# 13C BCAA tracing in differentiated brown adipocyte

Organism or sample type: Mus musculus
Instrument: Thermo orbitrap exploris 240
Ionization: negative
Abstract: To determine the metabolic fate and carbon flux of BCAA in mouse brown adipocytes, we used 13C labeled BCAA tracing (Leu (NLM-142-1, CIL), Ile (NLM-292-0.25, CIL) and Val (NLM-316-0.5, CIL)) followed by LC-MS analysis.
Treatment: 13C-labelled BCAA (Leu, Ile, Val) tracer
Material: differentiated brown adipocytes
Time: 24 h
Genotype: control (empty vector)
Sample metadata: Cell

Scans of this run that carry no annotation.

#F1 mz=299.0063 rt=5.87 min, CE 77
53.9780 3
59.0138 90
61.9884 11
62.0665 3
78.9588 3
132.9821 3
135.0296 3
174.9925 29
200.2407 3
201.0260 4
217.0030 100
297.3377 3

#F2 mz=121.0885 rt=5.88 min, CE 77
61.9883 1
76.0396 7
121.0886 100

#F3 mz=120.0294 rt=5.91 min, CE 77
45.0256 3
57.0256 5
58.0290 5
75.0362 96
76.0396 100
120.0295 16

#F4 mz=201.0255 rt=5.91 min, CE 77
59.0139 100
157.0359 4
159.0153 2
201.0254 12

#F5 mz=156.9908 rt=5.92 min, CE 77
59.0138 100

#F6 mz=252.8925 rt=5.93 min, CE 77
59.0139 100
150.0425 6
192.0336 3
196.8931 3
221.2328 3
224.0795 3

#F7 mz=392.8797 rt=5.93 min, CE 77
59.0139 100
156.9909 21

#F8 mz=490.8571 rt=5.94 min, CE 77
59.0138 100
156.9908 41
294.9029 6

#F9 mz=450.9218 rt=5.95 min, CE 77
59.0139 100
156.9909 52

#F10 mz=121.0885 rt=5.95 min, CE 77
61.0206 1
78.9667 1
93.0345 1
121.0886 100

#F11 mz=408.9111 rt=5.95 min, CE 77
59.0139 100
156.9909 35

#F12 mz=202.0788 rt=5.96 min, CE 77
53.0423 6
59.0139 100
127.1343 7
181.8761 7

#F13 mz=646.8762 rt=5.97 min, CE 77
156.9908 100

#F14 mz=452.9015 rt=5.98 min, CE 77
59.0139 100
156.9909 41
158.9888 12

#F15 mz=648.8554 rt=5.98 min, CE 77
156.9909 100
158.9889 16
294.9031 3

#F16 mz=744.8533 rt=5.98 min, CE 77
156.9909 100
254.9680 4

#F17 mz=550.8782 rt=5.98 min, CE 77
59.0139 96
61.0181 2
156.9909 100
158.9889 20

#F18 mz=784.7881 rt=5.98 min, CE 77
156.9909 100
236.8613 7
294.9032 77
334.8386 4
392.8797 42
432.8163 2
530.7922 4

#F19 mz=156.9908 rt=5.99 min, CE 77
59.0139 100

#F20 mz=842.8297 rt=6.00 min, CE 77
156.9909 100
158.9892 5
252.8919 2
254.9683 4
294.9034 13
296.9018 5
350.8687 12
352.8673 9
392.8792 8
394.8781 7

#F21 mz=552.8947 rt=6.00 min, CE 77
59.0139 100
92.1081 3
156.9908 71
158.9887 38
256.9386 3
495.3499 3

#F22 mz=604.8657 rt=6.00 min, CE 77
156.9909 100

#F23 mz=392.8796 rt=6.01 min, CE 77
59.0139 100
156.9909 19

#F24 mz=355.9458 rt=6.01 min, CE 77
59.0138 100
92.0525 13
121.0296 40
121.0892 16
138.9977 14
158.9894 19
207.7784 17
271.1943 14
291.0253 14

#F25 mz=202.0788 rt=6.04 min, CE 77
48.4214 6
48.6138 6
49.5416 6
49.9319 5
59.0139 100
62.7736 6
71.8383 6
79.2357 7
86.4019 6
90.4189 7
105.1927 6
136.4067 6
159.0331 7
160.3413 6

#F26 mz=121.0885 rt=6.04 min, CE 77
44.9540 1
76.0396 3
94.0298 1
121.0886 100

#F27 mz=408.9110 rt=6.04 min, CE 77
59.0139 100
71.0466 2
89.8791 3
106.9754 3
156.9909 38
194.9009 4
236.8622 4
356.7253 2

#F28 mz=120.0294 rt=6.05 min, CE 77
41.9986 2
57.0258 5
58.0292 7
68.9519 2
75.0362 90
76.0396 100
79.9575 3
120.0295 11

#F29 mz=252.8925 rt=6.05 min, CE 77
59.0139 100

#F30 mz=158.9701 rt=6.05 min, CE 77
59.0138 100
61.0181 5
114.9201 2

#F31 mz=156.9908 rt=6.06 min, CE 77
59.0139 100

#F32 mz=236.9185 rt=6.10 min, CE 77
59.0139 100
59.9853 19
72.9697 21
87.0087 3
95.9857 7
99.0065 4
99.9259 2
116.9286 8
130.9389 10

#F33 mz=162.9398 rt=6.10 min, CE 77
61.9884 100
68.0256 8
71.0139 3
72.9932 5
93.0209 2
118.9926 68
119.0506 5

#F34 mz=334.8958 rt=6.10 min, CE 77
59.0138 100
59.9852 7
72.9698 9
95.9859 3
98.9495 2
99.0067 5
130.9391 5
141.0171 5
156.9908 3
236.8612 43
236.9190 3

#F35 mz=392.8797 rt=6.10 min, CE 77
59.0139 100
61.9885 3
75.8956 2
141.0173 8
156.9909 18
229.9195 2
236.8609 3
238.8600 2

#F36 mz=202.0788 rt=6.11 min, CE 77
53.8040 7
59.0139 100
61.9884 36
73.5582 6
76.3120 6
80.7936 6
82.4930 6
86.5455 7
90.4584 6
132.1966 7
159.0332 13

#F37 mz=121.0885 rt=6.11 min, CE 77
61.0207 1
76.0396 4
93.0345 1
121.0886 100

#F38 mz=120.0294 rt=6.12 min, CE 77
45.0257 3
52.0702 3
57.0257 6
58.0291 6
61.9885 4
75.0362 100
76.0396 99
77.9698 3
79.9573 3
108.8695 2
120.0294 16

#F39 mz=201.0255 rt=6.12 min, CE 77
59.0138 100
135.9450 2
157.0356 8
159.0150 2
201.0255 12

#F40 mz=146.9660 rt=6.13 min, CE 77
45.9935 3
61.9883 100
